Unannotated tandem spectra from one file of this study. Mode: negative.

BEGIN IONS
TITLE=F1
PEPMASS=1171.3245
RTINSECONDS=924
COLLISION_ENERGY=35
887.1736 999
870.1491 645
658.1050 401
869.1627 385
790.1569 327
1153.3102 263
888.1767 222
1155.3563 185
1154.3137 183
871.1508 167
852.1363 159
1156.3578 122
773.1317 101
772.1477 92
561.0883 82
659.1083 75
1039.2690 73
640.0949 64
641.0793 60
1136.3074 56
1135.2985 55
1133.3730 54
END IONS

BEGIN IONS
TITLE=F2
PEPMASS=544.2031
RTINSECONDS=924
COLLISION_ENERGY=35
535.1967 999
535.6977 443
526.1914 125
397.1838 115
536.1989 110
494.1997 73
526.6916 70
283.1413 61
380.1572 43
332.1251 43
461.1674 29
398.1868 20
END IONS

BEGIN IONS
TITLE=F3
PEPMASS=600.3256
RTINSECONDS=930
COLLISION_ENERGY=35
582.3135 999
565.2870 620
583.3166 178
566.2900 140
471.2816 93
453.2715 71
436.2448 66
485.2977 60
283.2638 39
419.2560 25
315.0480 23
END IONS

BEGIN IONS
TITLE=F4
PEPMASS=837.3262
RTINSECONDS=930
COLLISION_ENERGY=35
819.3149 999
802.2921 304
820.3159 295
801.3045 290
722.2991 137
784.2801 88
803.2915 76
704.2880 38
723.3019 35
783.2939 29
789.3054 22
END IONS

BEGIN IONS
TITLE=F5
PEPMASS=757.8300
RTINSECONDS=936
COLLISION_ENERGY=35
748.8229 999
749.3244 536
739.8178 394
740.3189 336
740.8199 130
679.7782 103
749.8254 102
514.1893 78
733.8176 74
734.3183 63
727.8112 59
670.7730 58
736.8167 56
680.2799 54
742.8242 50
737.3190 49
671.2734 42
728.3139 42
664.7970 34
743.3247 34
655.7913 33
730.8108 24
END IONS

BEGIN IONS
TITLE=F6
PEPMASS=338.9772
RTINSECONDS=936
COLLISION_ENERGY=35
163.1131 999
244.9902 919
203.0022 496
310.9163 205
292.9057 117
294.8670 116
252.0093 88
271.0056 75
270.9892 62
245.9931 57
292.9737 44
204.0053 32
295.9211 32
242.9944 29
174.9559 28
296.0109 27
271.9018 25
321.1923 22
END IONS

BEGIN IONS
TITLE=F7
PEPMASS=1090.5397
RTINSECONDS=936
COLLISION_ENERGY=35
1076.4691 999
1077.4720 579
775.4463 317
661.3670 153
1078.4745 137
776.4491 115
1081.5312 111
1073.0225 108
1086.5940 103
1073.5221 98
1061.0225 89
1060.5233 65
662.3699 53
1061.5260 48
1082.0333 39
757.4342 30
1087.5959 27
END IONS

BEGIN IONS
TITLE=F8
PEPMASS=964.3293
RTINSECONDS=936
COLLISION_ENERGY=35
946.3184 999
947.3180 337
929.2923 301
832.2751 116
930.2930 95
928.3086 75
717.2492 58
911.2800 40
833.2786 39
859.2884 33
849.3008 30
588.2069 27
948.3052 23
606.2171 23
850.3040 21
735.2594 21
END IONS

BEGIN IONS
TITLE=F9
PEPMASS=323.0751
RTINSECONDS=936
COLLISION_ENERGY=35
277.0691 999
167.0211 123
276.8818 76
278.0730 75
279.0721 61
278.8973 46
254.9570 42
254.8839 31
232.9069 28
279.8949 25
254.9188 24
174.9561 22
END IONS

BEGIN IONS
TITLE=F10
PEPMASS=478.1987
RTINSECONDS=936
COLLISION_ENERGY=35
434.2079 999
435.2111 174
464.1824 164
461.1946 163
460.1874 57
419.1844 36
411.0222 35
178.2321 33
180.0670 24
END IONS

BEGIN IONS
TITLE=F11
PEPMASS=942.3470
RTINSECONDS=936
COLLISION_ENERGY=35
924.3361 999
925.3367 408
907.3107 290
908.3118 100
827.3216 72
695.2662 56
810.2923 52
906.3272 49
793.2672 43
566.2241 41
828.3202 23
END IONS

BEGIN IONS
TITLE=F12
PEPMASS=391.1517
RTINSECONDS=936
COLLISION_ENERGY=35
345.1090 999
346.1123 138
322.8862 92
323.9956 53
322.9295 28
257.1299 24
END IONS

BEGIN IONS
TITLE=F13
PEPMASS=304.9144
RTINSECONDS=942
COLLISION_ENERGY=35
174.9560 999
146.9611 64
276.9189 54
175.9593 23
END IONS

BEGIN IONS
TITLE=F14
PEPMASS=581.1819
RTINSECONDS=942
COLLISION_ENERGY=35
503.2031 999
494.1488 232
504.2063 166
405.1489 124
537.1910 56
495.1519 34
END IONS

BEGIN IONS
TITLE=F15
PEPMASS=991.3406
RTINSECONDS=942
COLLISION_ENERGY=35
973.3287 999
974.3294 318
842.2591 161
745.2437 115
955.3183 95
956.3083 51
630.2170 47
843.2620 37
648.2272 33
762.2715 32
728.2179 23
END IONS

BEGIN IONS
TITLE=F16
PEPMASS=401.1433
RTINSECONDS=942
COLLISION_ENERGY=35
383.1319 999
384.1355 144
END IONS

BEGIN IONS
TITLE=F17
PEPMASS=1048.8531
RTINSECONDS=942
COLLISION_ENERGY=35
1010.8433 999
1011.1769 804
1010.5107 754
1004.8401 460
1011.5102 457
1027.8510 439
1005.1725 379
1028.1848 356
1004.5075 302
1027.5164 300
1005.5052 227
1028.5194 214
1021.8478 213
1033.1769 210
1033.5104 205
1010.1811 196
1000.8397 196
1022.1815 194
989.5109 179
1011.8431 167
1001.1735 158
1000.5077 155
END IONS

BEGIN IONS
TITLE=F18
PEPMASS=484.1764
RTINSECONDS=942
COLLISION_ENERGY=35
475.1701 999
475.6713 446
466.1649 178
476.1721 101
466.6657 87
438.9643 46
438.9096 32
424.2106 31
427.1542 26
410.1377 25
467.1670 25
412.8639 22
END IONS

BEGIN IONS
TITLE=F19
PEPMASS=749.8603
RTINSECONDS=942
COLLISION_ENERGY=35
740.8530 999
741.3544 554
734.8530 446
735.3546 294
725.8480 233
731.8478 206
726.3492 190
732.3494 161
259.0757 145
741.8550 116
735.8555 98
726.8500 65
732.8494 62
723.4044 51
540.2906 47
369.1773 34
370.1076 30
540.7928 27
685.8386 27
716.8418 26
685.3392 26
526.7853 21
END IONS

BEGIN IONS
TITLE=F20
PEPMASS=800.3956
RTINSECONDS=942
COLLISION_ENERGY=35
671.3512 999
672.3544 237
458.2151 181
783.3701 122
782.3834 113
653.3405 50
756.4039 26
572.2821 26
459.2176 24
329.1573 24
330.1568 22
784.3706 20
END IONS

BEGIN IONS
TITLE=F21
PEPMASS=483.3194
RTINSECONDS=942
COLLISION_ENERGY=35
356.2555 999
466.2913 531
414.8886 192
353.2081 184
357.2591 125
467.2951 93
240.1243 74
225.1605 72
352.2247 69
465.3081 60
392.8163 49
224.1767 49
465.8482 32
338.2454 27
421.3196 26
243.1713 26
END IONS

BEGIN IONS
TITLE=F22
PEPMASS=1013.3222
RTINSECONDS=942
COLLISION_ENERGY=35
995.3109 999
864.2418 376
996.3095 366
767.2254 321
865.2446 108
768.2292 92
652.1981 86
670.2099 78
523.1567 69
978.2883 63
749.2137 53
501.1747 50
784.2518 49
993.3138 46
750.2012 42
846.2320 41
882.2556 36
630.2169 35
977.3008 33
479.1924 30
899.2785 23
994.3178 21
END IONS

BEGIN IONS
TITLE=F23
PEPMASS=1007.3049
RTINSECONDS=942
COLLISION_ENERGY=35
989.2944 999
858.2249 680
990.2925 362
761.2083 349
859.2278 194
876.2377 161
762.2122 122
972.2681 99
646.1827 82
664.1922 64
875.2510 54
778.2371 52
971.2870 44
744.1878 30
743.2012 25
END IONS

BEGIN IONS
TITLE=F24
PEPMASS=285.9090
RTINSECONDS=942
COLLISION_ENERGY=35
239.9028 999
218.9820 206
249.9335 190
127.8699 151
257.9134 140
255.8997 133
212.8811 117
184.8862 103
240.9031 56
125.8729 51
227.9047 36
225.8890 36
241.9995 27
195.9129 25
219.9228 25
237.8890 22
238.9240 22
END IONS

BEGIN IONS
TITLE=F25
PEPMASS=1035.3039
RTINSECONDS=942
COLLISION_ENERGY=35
789.2073 999
888.2500 472
1018.2796 306
772.1836 264
790.2106 246
1017.2925 240
771.1962 183
868.2121 180
1012.5349 155
670.2101 144
1015.2993 142
1013.0342 122
889.2485 113
501.1763 103
692.1898 95
674.1792 93
767.2240 82
904.2342 80
791.2359 68
739.1716 63
1019.2823 59
1004.0323 57
END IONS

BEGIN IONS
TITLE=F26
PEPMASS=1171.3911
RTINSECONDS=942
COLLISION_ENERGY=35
1153.3800 999
1154.3820 376
1022.3097 305
925.2931 183
1023.3122 114
926.2964 69
1136.3525 49
1123.3660 48
1135.3671 42
908.2721 40
637.2616 35
828.2772 34
810.2691 28
942.3256 25
1004.3012 23
681.2243 21
651.2126 20
END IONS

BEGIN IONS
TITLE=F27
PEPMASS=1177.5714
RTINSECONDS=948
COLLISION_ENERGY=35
920.3686 999
1154.0593 711
1153.5586 533
921.3715 470
1154.5601 413
1160.0577 225
1159.5583 146
922.3743 100
1160.5577 97
1155.0596 80
1075.6003 71
1148.0538 51
1147.5535 34
1076.6027 31
1145.5515 23
END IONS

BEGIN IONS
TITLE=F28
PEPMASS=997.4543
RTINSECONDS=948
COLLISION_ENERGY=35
932.9306 999
933.4321 782
933.9331 334
673.2299 303
660.3332 296
645.3280 222
290.0885 177
660.8352 163
982.4477 162
982.9480 146
851.9049 121
645.8310 116
852.4059 101
868.9017 91
917.9259 67
983.4491 54
674.2333 39
869.4007 37
836.8991 34
918.4253 31
837.4012 31
852.9070 28
END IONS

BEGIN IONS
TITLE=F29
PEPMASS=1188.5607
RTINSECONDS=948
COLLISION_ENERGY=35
942.3497 999
920.3676 608
943.3529 485
1174.0547 326
921.3706 281
1173.5541 271
1174.5549 161
944.3562 61
1075.6000 54
1165.0469 38
922.3735 35
1175.0587 33
1164.5466 33
845.3345 32
898.3591 23
1171.0447 22
1165.5497 21
END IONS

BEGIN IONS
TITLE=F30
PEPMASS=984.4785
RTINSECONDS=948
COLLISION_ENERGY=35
966.9647 999
953.9588 956
975.4708 942
953.4584 737
966.4655 674
967.4649 619
954.4604 515
867.9115 486
975.9720 459
867.4108 394
845.8984 281
868.4118 228
845.3977 210
858.9063 194
944.9524 188
846.4010 155
944.4520 146
858.4048 141
962.4634 122
962.9643 108
859.4069 105
945.4539 100
END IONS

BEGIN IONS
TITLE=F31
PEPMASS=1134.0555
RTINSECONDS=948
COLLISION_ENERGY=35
920.3688 999
921.3715 486
922.3740 104
1018.5792 95
1117.0376 77
1116.5377 62
1104.5382 50
1125.0471 38
1019.5825 36
1117.5369 33
1104.0366 33
1110.5437 32
1110.0424 23
988.5684 22
END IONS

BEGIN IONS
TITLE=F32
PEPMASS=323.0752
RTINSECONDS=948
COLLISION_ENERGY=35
277.0692 999
278.0726 96
279.0718 50
276.8812 37
167.0210 32
278.8967 27
254.9572 23
END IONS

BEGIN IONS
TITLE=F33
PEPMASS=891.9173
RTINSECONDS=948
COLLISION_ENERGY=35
882.9100 999
883.4111 840
845.4515 534
846.4543 227
883.9123 221
534.3046 124
615.2550 90
615.7563 56
847.4570 41
420.2256 32
535.3080 30
266.1518 29
310.1416 24
END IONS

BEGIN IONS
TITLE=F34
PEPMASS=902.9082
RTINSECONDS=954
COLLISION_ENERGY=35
845.4515 999
846.4544 382
867.4335 220
868.4357 84
847.4571 60
534.3047 31
END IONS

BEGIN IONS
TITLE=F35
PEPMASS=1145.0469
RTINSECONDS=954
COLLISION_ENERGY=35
942.3509 999
920.3691 489
943.3536 447
921.3719 235
944.3569 89
1018.5798 59
898.3611 30
922.3750 29
988.5688 22
514.1724 21
END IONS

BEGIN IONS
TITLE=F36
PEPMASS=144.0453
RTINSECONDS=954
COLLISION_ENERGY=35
100.9333 999
87.0449 329
83.0499 285
115.0396 161
102.0557 144
125.0240 144
101.0606 121
99.0445 95
99.0810 83
75.0082 73
100.0762 72
99.9452 63
116.9638 61
126.0554 60
101.0238 57
113.0237 56
87.0082 54
127.0394 45
97.0288 38
98.9386 29
114.9511 28
127.0507 27
END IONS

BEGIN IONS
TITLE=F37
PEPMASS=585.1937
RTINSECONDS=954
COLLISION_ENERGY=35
517.2048 999
518.2080 210
539.1872 50
END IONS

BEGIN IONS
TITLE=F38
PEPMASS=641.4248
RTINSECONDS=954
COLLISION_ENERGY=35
595.4181 999
596.4216 235
504.8643 34
END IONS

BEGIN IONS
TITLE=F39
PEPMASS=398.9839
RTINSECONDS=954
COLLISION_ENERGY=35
330.9958 999
263.0087 241
330.8397 100
286.9699 93
330.8995 82
331.9986 57
218.9826 45
330.9239 38
268.8863 33
326.8873 31
352.9776 27
END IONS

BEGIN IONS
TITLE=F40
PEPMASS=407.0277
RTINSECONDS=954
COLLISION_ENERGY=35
339.0397 999
340.0431 113
277.0695 34
END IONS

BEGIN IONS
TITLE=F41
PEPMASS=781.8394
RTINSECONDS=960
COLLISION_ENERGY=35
772.8320 999
763.8267 502
773.3335 420
724.3257 400
764.3281 399
715.3209 362
715.8214 251
724.8265 237
764.8290 168
723.8323 123
714.8271 117
650.7975 93
716.3205 86
485.2363 81
699.7976 79
690.7922 78
773.8342 75
659.8028 69
651.2978 64
700.3016 60
725.3255 59
529.7110 50
END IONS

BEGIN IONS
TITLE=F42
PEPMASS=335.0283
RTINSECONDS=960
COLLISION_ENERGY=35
277.0692 999
291.0379 976
233.0795 181
278.0726 99
292.0416 82
289.8854 42
END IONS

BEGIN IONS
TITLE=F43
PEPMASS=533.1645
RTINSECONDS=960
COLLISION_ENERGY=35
277.0696 999
233.0799 143
278.0730 75
255.0877 56
464.9859 36
END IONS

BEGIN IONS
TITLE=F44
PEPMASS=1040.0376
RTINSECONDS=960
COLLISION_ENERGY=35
1016.5247 999
1016.0240 962
1017.0257 464
1001.5201 237
376.1269 179
1001.0189 168
1025.0289 152
1002.0214 140
1022.5238 135
1025.5302 131
1022.0237 126
1007.5195 100
1007.0190 81
1008.0200 68
1023.0237 66
1017.5269 65
1026.0320 55
878.9243 50
879.4264 41
377.1298 30
1010.0225 29
1010.5221 24
END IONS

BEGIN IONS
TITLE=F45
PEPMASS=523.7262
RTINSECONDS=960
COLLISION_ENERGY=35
514.7199 999
515.2214 403
505.7147 236
413.1750 125
506.2163 104
515.7229 97
184.0731 75
413.6767 60
166.0626 43
202.0836 42
END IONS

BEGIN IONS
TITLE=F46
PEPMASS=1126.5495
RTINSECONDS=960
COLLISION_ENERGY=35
1108.5353 999
1109.0358 978
1109.5367 514
1087.0248 113
1110.0367 112
1108.0419 102
1086.5242 99
1087.5244 83
1100.0288 64
1096.0344 62
1095.5320 43
774.3420 38
746.3819 36
1100.5328 25
747.3874 23
END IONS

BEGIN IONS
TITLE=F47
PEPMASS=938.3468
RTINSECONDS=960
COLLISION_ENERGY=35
874.3461 999
920.3338 686
680.2596 548
875.3492 201
856.3355 199
616.2616 143
921.3365 119
681.2623 79
404.1822 66
857.3379 42
923.3220 36
662.2493 27
451.1464 24
617.2650 23
902.3207 21
698.2708 21
788.3099 21
END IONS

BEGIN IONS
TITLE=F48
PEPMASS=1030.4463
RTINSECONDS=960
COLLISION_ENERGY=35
1012.4361 999
827.3564 703
1013.4389 316
828.3596 206
809.3460 89
994.4250 56
747.3689 31
810.3484 29
398.1678 27
995.4312 21
END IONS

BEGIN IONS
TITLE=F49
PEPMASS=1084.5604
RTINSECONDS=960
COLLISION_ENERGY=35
854.9236 999
855.4246 907
919.4444 804
919.9458 776
545.2360 520
790.8946 451
791.3955 386
855.9259 366
920.4473 342
1040.5350 276
1040.0337 247
910.9348 229
910.4391 217
1064.0485 206
1063.5465 201
791.8977 145
1041.0348 143
546.2392 138
1064.5468 129
846.4117 125
864.4303 105
846.9105 98
END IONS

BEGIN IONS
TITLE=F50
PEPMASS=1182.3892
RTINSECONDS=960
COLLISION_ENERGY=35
1136.3851 999
1146.3391 416
1137.3872 385
1147.3436 190
END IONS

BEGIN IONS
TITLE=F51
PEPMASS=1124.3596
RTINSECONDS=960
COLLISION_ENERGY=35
1106.3459 999
903.2576 624
1107.3492 286
904.2605 197
1105.3422 139
1088.3356 130
881.2763 108
916.2874 50
921.2663 49
685.1919 49
1062.3527 38
882.2785 32
518.0974 27
939.2504 21
1089.3384 21
END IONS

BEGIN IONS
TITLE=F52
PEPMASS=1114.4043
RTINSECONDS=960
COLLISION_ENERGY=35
893.3019 999
871.3202 620
1096.3922 460
894.3051 273
872.3229 168
1097.3951 139
524.2119 135
1094.3971 120
420.1494 112
911.3118 80
581.2332 67
592.2372 59
928.3401 57
486.1598 49
1076.3846 48
1095.3984 48
603.2150 41
929.2895 38
671.2403 35
796.2856 33
774.3029 32
481.2061 28
END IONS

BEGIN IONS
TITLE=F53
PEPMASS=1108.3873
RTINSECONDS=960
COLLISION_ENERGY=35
887.2851 999
1090.3757 460
923.2802 318
888.2883 269
1091.3778 136
905.2845 130
865.3035 127
924.2839 83
991.3443 47
922.3230 42
906.2871 39
844.2799 38
866.3087 34
979.3430 31
894.2914 29
1072.3627 27
661.1868 26
790.2708 25
869.2739 25
1046.3867 24
900.3187 22
END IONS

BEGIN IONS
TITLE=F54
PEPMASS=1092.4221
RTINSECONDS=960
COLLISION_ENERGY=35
1074.4103 999
871.3201 680
1075.4133 290
872.3228 194
524.2120 122
581.2333 85
849.3379 81
889.3306 51
398.1677 42
592.2376 41
649.2588 40
774.3043 39
1056.4016 38
853.3095 37
420.1497 36
525.2147 26
850.3418 25
481.2066 23
END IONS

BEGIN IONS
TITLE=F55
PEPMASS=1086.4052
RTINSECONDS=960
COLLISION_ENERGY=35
1068.3944 999
865.3040 690
1069.3973 300
866.3069 224
1050.3853 104
883.3040 56
502.1249 54
785.3139 49
436.1145 42
1051.3878 37
639.2041 30
969.3257 24
768.2859 21
847.2928 21
END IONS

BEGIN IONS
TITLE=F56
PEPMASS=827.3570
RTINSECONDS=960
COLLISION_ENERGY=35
809.3459 999
398.1678 269
810.3492 263
765.3567 189
381.1412 182
600.2990 65
469.2051 63
766.3586 58
783.3674 54
570.2557 52
487.2152 51
627.2775 40
476.2512 39
666.2885 39
287.1361 34
533.2726 33
710.2759 32
641.2930 32
399.1708 31
341.1469 28
684.3003 27
542.2246 22
END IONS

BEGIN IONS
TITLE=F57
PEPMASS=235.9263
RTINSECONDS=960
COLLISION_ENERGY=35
145.9307 999
195.1137 355
101.9409 291
191.9181 39
END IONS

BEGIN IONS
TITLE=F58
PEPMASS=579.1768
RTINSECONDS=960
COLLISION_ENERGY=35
533.1698 999
534.1730 207
END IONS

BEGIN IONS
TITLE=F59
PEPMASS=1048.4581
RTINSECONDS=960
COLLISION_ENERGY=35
1030.4463 999
1031.4493 301
1012.4360 274
827.3565 170
1013.4386 75
828.3594 51
747.3671 37
END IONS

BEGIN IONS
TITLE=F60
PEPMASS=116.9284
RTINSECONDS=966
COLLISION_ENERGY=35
71.0500 999
74.0245 203
73.0291 123
87.0446 80
98.0241 64
88.0399 48
END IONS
